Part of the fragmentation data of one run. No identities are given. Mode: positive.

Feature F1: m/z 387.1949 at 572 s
strong (>30%): 385.2557 387.1995
medium (5-30%): 133.0510 135.1179 262.9852 267.8513 283.1434 295.1832 339.3375 341.1910 343.2023 368.2292 371.2392 385.3668
weak (<5%): 328.2170 385.6582

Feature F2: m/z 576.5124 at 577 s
strong (>30%): 321.2710 557.4968 573.3565 573.4902 574.4931
medium (5-30%): 109.0965 167.0858 189.1285 209.1294 249.2294 269.2193 289.2555 290.2540 383.2978 405.3636 419.3917 543.4281 543.4666

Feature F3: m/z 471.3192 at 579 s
strong (>30%): 85.0293 135.1193 215.1441 317.2675 363.1860 412.3600 428.3901 431.4298 468.3740 469.2077 469.2632 469.3329

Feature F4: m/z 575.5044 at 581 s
strong (>30%): 573.3624 573.4969 575.5004
medium (5-30%): 137.1287 157.0654 193.1950 309.2728 319.2599 402.3445 419.3892 475.3877 527.3430 539.4930 556.4318 572.0389 572.5585 572.8981 573.4387

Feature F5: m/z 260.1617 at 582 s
strong (>30%): 260.1653
medium (5-30%): 127.1097 150.0672 173.1028 175.0605 188.0698 258.1226 258.2503

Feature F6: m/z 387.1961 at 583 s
strong (>30%): 385.2621 387.2000
medium (5-30%): 121.0980 133.0872 172.8458 234.0320 283.1473 295.1818 322.3220 341.1884
weak (<5%): 371.2175

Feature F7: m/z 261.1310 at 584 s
strong (>30%): 175.0631 261.1304
medium (5-30%): 90.9747 133.0997 161.0492 176.0700 184.8869 203.1665 217.0359

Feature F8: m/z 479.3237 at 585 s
strong (>30%): 98.9826 479.3229
medium (5-30%): 89.0564 116.9927 171.0129 172.0132 219.1005 267.1703 309.1261 311.0606 311.1322 340.3571 361.7950 436.3545 436.3961 459.2976 460.4536 475.8202

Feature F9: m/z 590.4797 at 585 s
strong (>30%): 587.5044 587.5432 588.3870 590.4802
medium (5-30%): 95.0879 121.0983 166.1646 167.1444 301.2830 320.1840 327.3293 349.2549 403.3630 492.4189 587.4584 588.5074 588.5540 588.8809

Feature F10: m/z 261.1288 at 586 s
strong (>30%): 261.1289
medium (5-30%): 90.9714 138.1039 147.0804 159.0683 176.0669 189.0773 234.0853 258.1508

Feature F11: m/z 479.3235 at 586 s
strong (>30%): 98.9829 479.3254
medium (5-30%): 81.0664 116.9923 127.1377 132.0978 169.1940 227.1989 267.1679 311.0432 311.1449 402.7423 420.2345 435.3631 435.4617 476.3518
weak (<5%): 153.0876 361.1537

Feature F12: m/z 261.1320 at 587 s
strong (>30%): 175.0615 175.1236
medium (5-30%): 124.0837

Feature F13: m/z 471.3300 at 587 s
strong (>30%): 471.3288
medium (5-30%): 85.1014 98.9833 171.1345 219.0990 313.3258 430.9596 469.2488
weak (<5%): 89.0607 133.0894 277.1734 427.2650 429.4095 467.3081 467.8033 468.3467 469.3709

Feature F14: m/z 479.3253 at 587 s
strong (>30%): 479.3246
medium (5-30%): 85.1019 98.9813 116.9947 124.9340 150.1302 162.0271 175.0377 203.1211 253.1439 267.1691 283.1704 311.1337 435.3476 450.2003 463.3589 477.2380 477.2819

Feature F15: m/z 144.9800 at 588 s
strong (>30%): 121.9656 144.9795
medium (5-30%): 131.9620
weak (<5%): 118.0841

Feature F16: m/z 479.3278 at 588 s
strong (>30%): 98.9844 479.3224
medium (5-30%): 116.9968 124.9385 140.9732 174.1356 267.1715 311.1336 319.8393 336.0180 433.2213 435.3812 436.3615 461.3783 477.2393 477.2904 477.3410
weak (<5%): 203.8288

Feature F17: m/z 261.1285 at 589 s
strong (>30%): 175.0618 261.1315
medium (5-30%): 189.0931 214.1261 231.8527

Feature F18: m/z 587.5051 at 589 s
strong (>30%): 587.5054
medium (5-30%): 213.0943 219.1893 265.1671 291.2340 319.2545 334.2856 409.3590 421.0049 495.0346 505.2796 569.4872 584.4008 584.5657 585.4266 585.4807 585.5591 585.9204

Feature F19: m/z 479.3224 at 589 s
strong (>30%): 479.3220
medium (5-30%): 98.9827 267.1700 435.3563 477.2897
weak (<5%): 161.1124 227.8493 311.1307 346.2523 376.2404 413.2656 433.3396 436.0742 461.4117 476.5140 477.2297 477.4040

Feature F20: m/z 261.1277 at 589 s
strong (>30%): 143.0683 146.0607 154.0848 176.0654 220.1268 233.0284 246.0500 259.1207

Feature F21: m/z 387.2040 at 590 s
strong (>30%): 341.1950 385.2061 385.2560
medium (5-30%): 140.0636 281.1756 283.1459 304.9913 322.9830 338.3323 339.3517 342.1947 371.2324 371.3061

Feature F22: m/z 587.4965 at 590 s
strong (>30%): 566.5494 584.5593 587.5026
medium (5-30%): 98.9874 133.0825 162.1201 189.1618 217.1478 316.3362 353.2630 416.2458 548.5559 562.3972 567.5663 569.5035 584.2481 585.3027 585.5606

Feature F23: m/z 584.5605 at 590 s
strong (>30%): 566.5527 582.3666 582.8724 584.5634
medium (5-30%): 81.0714 133.0876 219.1877 233.1548 233.2280 280.3040 298.3181 321.2780 529.9981 541.4731 567.5529 581.3027 582.3001 582.5114

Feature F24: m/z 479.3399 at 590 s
strong (>30%): 98.9819 311.1434 436.3574
medium (5-30%): 87.0440 207.0285 227.2068 267.1633 291.0891 294.7928 299.3067 305.2341 311.1190 345.2015 419.2510 427.4119 465.3286 477.2410 477.4491

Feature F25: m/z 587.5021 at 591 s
strong (>30%): 566.5491 584.5590 587.5054
medium (5-30%): 85.1038 115.0760 121.0943 137.1341 280.3007 298.3090 332.1382 337.2495 340.3256 549.5343 567.5510 569.5010 584.3995 585.3905 585.5660

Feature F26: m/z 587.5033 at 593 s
strong (>30%): 298.3114 567.5518 584.5626 587.5061
medium (5-30%): 160.1153 245.1811 257.1920 281.3007 319.1724 319.2628 350.2102 390.3051 403.3620 548.5372 549.5352 566.5601 584.4490 585.5635

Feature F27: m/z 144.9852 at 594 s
strong (>30%): 121.9656 144.9822
medium (5-30%): 131.9602
weak (<5%): 123.9627 132.9566

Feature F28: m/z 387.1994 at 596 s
strong (>30%): 385.2690 387.1980
medium (5-30%): 139.0718 149.1348 178.1675 371.3106 381.9002
weak (<5%): 80.9365 339.3265 341.1842 345.1598

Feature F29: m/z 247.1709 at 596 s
strong (>30%): 124.0864 247.1686
medium (5-30%): 125.0950 148.0863 165.1125
weak (<5%): 83.0622 107.0589 149.0932 206.1418 229.1423

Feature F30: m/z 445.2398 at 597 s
strong (>30%): 445.2406
medium (5-30%): 137.0616 377.4311 399.2170 443.3008 443.3308
weak (<5%): 209.0129 241.0225 244.9239 245.0986 307.1866 370.1633 381.8773 401.2387 430.1062 437.2334 442.3743 443.0497

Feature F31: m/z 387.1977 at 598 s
strong (>30%): 385.2588 387.2007
medium (5-30%): 342.1971 385.2904
weak (<5%): 137.0663 216.9265 318.9995 339.3464 340.8389 341.1959 345.2064

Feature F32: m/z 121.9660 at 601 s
strong (>30%): 121.9661
medium (5-30%): 122.0902

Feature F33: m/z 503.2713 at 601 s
strong (>30%): 343.1791 400.2571 411.2675 455.1873 457.2766 458.2908 459.9658 464.9677 483.9918 501.3373 501.3772
medium (5-30%): 133.0829 175.1301 200.0643 217.0746 400.1898 455.1336 487.2834

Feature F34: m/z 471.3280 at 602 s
strong (>30%): 471.3282
medium (5-30%): 115.0461 247.1515 299.2536 468.3021 468.3863
weak (<5%): 118.9721 430.4109 468.2678 469.2043

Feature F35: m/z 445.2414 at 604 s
strong (>30%): 445.2408
medium (5-30%): 89.0579 296.0382 399.2360 419.2409 442.3955 443.2966
weak (<5%): 205.1066 299.1764 342.1938 346.1863 375.0545 383.2293 400.2410 425.2963 429.2244 443.2036 443.3420

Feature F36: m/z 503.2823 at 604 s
strong (>30%): 503.2829
medium (5-30%): 457.2721 501.3056 501.3900
weak (<5%): 131.0308 255.1303 280.2011 334.9771 391.1096 399.2318 409.1780 435.2333 453.6688 457.2423 458.2854 461.0137 471.7569 500.3151

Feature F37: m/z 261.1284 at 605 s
strong (>30%): 261.1316
medium (5-30%): 175.0665
weak (<5%): 90.9785 188.0694 189.0744 203.0684 245.1458

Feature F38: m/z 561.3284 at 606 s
strong (>30%): 559.3762 561.3263
medium (5-30%): 121.0629 124.0877 282.2816 284.2583 383.2936 457.2881 465.2039 515.3277 516.3342 558.5002 558.5272 559.2770 559.5171
weak (<5%): 171.1408 285.2799 426.8800

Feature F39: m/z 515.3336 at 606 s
strong (>30%): 174.0038 216.9176 253.0366 271.1544 273.2580 344.6626 411.2780 450.9762 469.3220 479.3307 499.3302 512.5190 513.3582 513.4028 513.5056
medium (5-30%): 312.3054 511.3183

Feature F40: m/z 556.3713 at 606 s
strong (>30%): 87.0442 124.0883 183.0298 203.1195 205.1062 252.2656 282.2774 493.2113 553.3537 553.8503 554.4319 556.3725
medium (5-30%): 105.0713 134.0863 163.0771 418.2133 435.2026 554.5655

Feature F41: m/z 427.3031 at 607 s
strong (>30%): 427.3017
medium (5-30%): 89.0594 101.0520 358.9889 410.2730 414.0338
weak (<5%): 90.9770 165.0911 188.9054 190.9015 383.2133 407.1917 424.4909 425.2253 425.2674

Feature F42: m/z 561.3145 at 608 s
strong (>30%): 559.3836 559.5225
medium (5-30%): 279.2346 359.1715 397.1880 479.3358 501.2250 515.3181 515.3952 526.4235
weak (<5%): 88.0459 98.0653 124.0841 226.9480 254.9864 278.2507 310.3043 558.3446

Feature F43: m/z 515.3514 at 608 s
strong (>30%): 515.3552
medium (5-30%): 87.0405 273.0269 453.7874 512.5039 513.3560 513.4052 513.5001
weak (<5%): 90.9752 230.2442 256.2573 284.2755 319.2179 369.2268 430.9804 448.0150 479.3002 513.2469

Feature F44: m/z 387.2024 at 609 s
strong (>30%): 387.2009
medium (5-30%): 119.9631 341.1925 385.2471 385.2918
weak (<5%): 218.0776 259.1246 263.1172 266.8533 283.1536 295.1802 319.3042 356.0504 374.7065 378.9612

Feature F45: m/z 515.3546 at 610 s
strong (>30%): 515.3547
medium (5-30%): 171.1160 231.1387 265.1070 283.2725 355.2099 411.2705 412.2731 428.4186 512.2672 512.4042 512.5088 513.3328 513.3859 513.4479 513.5093
weak (<5%): 461.2224 471.3234

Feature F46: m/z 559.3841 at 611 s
strong (>30%): 559.3803
medium (5-30%): 87.0430 126.0664 140.0437 226.1143 473.2863 515.3159 516.3404 556.2491 556.2831 556.3701 557.3448
weak (<5%): 122.0984 177.1640 277.2214 304.2342 330.8439 556.4434

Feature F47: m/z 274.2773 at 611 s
strong (>30%): 102.0897 106.0868 172.0875 221.1197 257.0581

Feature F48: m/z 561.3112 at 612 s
strong (>30%): 559.3833 559.5206
medium (5-30%): 136.8966 162.8967 310.3138 375.3115 385.7144 449.3572 457.2816 468.2276 515.3217 521.2559 529.7443 549.2603 558.4635 559.1359 559.2859
weak (<5%): 185.1311

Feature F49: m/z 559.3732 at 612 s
strong (>30%): 88.0458 114.0966 124.0826 137.1328 201.1602 247.2014 316.9657 391.1625 457.2755 513.3794 515.3210 520.2704 539.3494 544.4694 556.3683 556.4032 557.3789 557.4520

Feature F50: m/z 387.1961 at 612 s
strong (>30%): 387.1975
medium (5-30%): 79.0567 341.1985 385.2610 385.2999
weak (<5%): 194.9349 225.0420 283.1083 304.9714 339.3425 342.2057 385.1967

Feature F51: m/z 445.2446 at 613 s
strong (>30%): 445.2397
medium (5-30%): 116.0591 133.1017 200.2000 225.0480 399.2322 419.9646 443.2972 443.3354
weak (<5%): 85.0109 371.2465 377.1465 400.2513 401.9620 442.2862

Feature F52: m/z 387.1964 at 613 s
strong (>30%): 387.2001
medium (5-30%): 341.1937 385.2268 385.2587 385.3028
weak (<5%): 121.0989 339.2139 342.1852 368.3878

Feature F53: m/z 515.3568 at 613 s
strong (>30%): 515.3521
medium (5-30%): 256.2578 329.2251 439.0446 512.5057 513.3484 513.3909 513.4911 513.8228
weak (<5%): 257.2788 340.0324 473.2736 497.5226 512.3663

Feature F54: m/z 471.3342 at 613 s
strong (>30%): 471.3280
medium (5-30%): 346.2484 353.1581 355.1111 366.3290 427.3203 468.2717 468.3771 469.2008 469.3640
weak (<5%): 111.0804 187.1443 243.1196 468.5453

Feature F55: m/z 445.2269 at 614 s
strong (>30%): 251.2591 399.2376 443.2998 443.3375
medium (5-30%): 225.0377 231.1447 283.1396 402.9651 415.2256 425.3158

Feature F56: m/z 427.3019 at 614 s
strong (>30%): 427.3013
medium (5-30%): 386.9814
weak (<5%): 205.1034 272.9578 380.9819 383.2765 407.0531 425.2175 425.2930 425.3597

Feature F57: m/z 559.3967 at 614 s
strong (>30%): 87.0427 145.0975 180.1055 235.1768 243.2919 311.3056 447.4219 457.2807 479.3167 515.3165 516.3238 520.0683 538.4890 543.0994 552.1192 556.3035 557.2721 557.4509

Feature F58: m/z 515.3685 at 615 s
strong (>30%): 142.1709 191.0857 198.9762 251.0624 256.2610 276.2583 283.2608 299.2059 313.1660 319.2246 427.2849 469.3148 472.9985 512.4996 513.2697 513.3565
medium (5-30%): 266.2790 287.1405

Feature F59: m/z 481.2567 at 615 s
strong (>30%): 479.3247
medium (5-30%): 95.0097 98.9968 124.9334 147.1155 219.1350 235.0934 235.1293 271.2617 301.1252 304.1585 311.1350 361.1666 421.1881 440.9435 478.2340 479.0174

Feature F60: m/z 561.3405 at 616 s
strong (>30%): 559.3779
medium (5-30%): 515.3271 559.5172
weak (<5%): 119.0840 160.1192 164.9231 205.1932 421.0742 486.3437 496.3115 516.3224 517.3201 536.8557 545.0214 556.1591 559.1282 559.2314 559.4440

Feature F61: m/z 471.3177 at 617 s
strong (>30%): 187.0398 271.3214 283.1721 367.1626 395.3612 401.1459 418.9982 424.3782 430.3880 432.9675 468.4106 469.1803 469.2369 469.3136

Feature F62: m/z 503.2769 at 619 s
strong (>30%): 87.0529 187.1049 266.9888 290.9636 368.9836 399.2316 400.2314 457.2794 500.4879 501.3079 501.3726
medium (5-30%): 168.0771 472.2599 501.0617

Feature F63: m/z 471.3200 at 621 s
strong (>30%): 95.0834 107.9643 133.0831 204.1259 229.0105 311.1740 363.8268 371.1990 408.2469 413.0473 423.3636 430.9165 457.3118 468.4009 469.1952 469.2705 469.3116 469.4334

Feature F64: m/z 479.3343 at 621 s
strong (>30%): 87.0448 98.9842 133.0863 156.9917 205.0986 242.2805 310.0148 311.1480 312.1441 359.1992 418.9758 424.2014 433.1072 439.0362 451.2195 459.2539 476.2924

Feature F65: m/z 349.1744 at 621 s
strong (>30%): 113.1375 199.1679 258.0438

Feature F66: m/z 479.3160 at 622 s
strong (>30%): 85.1020 98.9854 124.9388 184.9622 227.1970 311.1368 344.2197 346.2490 357.1469 405.2038 415.9792 431.2653 434.3031 476.3173 477.2581

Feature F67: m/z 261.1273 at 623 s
strong (>30%): 261.1308
medium (5-30%): 90.9744 116.9651 147.0901 150.0649 188.0660 189.0677
weak (<5%): 146.0573

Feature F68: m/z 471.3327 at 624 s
strong (>30%): 471.3281
weak (<5%): 90.9719 132.0775 226.9471 229.9671 258.8875 300.9830 379.3224 388.9803 403.9869 406.2299 409.1884 410.1954 424.2968 465.7072 468.2292 469.3177 469.4395

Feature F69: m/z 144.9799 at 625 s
strong (>30%): 121.9657
medium (5-30%): 131.9607 144.9830
weak (<5%): 117.0585 121.9398 123.9670

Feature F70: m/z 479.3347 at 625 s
strong (>30%): 98.9836 124.9342 225.2280 262.1608 267.1741 283.1759 311.1370 312.1258 361.1633 477.2631
medium (5-30%): 203.1273 419.2380 421.1848 435.3686

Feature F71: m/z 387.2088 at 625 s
strong (>30%): 341.1961 385.2609 385.2962
medium (5-30%): 134.0863 250.1577 281.7936 295.1718 322.2109 340.3596 341.1464 342.1974 371.2305 380.8642

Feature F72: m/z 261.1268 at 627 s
strong (>30%): 261.1293
medium (5-30%): 189.0900 213.8952 216.0408
weak (<5%): 176.0681 186.0877 201.1595 217.1521 259.1141

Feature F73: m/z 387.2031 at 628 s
strong (>30%): 385.2511 385.2948
medium (5-30%): 89.0589 90.9749 117.0717 140.0665 216.1267 216.9060 231.0942 243.1144 261.0322 283.1494 299.1165 319.1482 341.1930 342.9576 347.7314

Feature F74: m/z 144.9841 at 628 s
strong (>30%): 121.9648
medium (5-30%): 131.9615 144.9839
weak (<5%): 117.9780 123.9608

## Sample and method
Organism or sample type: Homo sapiens
MS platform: maXis impact HD
Study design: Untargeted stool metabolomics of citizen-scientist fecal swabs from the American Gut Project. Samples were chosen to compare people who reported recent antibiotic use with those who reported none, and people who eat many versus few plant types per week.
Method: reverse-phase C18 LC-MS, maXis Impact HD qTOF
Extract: 90% ethanol-water
Material: stool (fecal swab)
Dataset: American Gut Phase 1 - Metabolomics
Tags: human, stool, fecal, metabolome
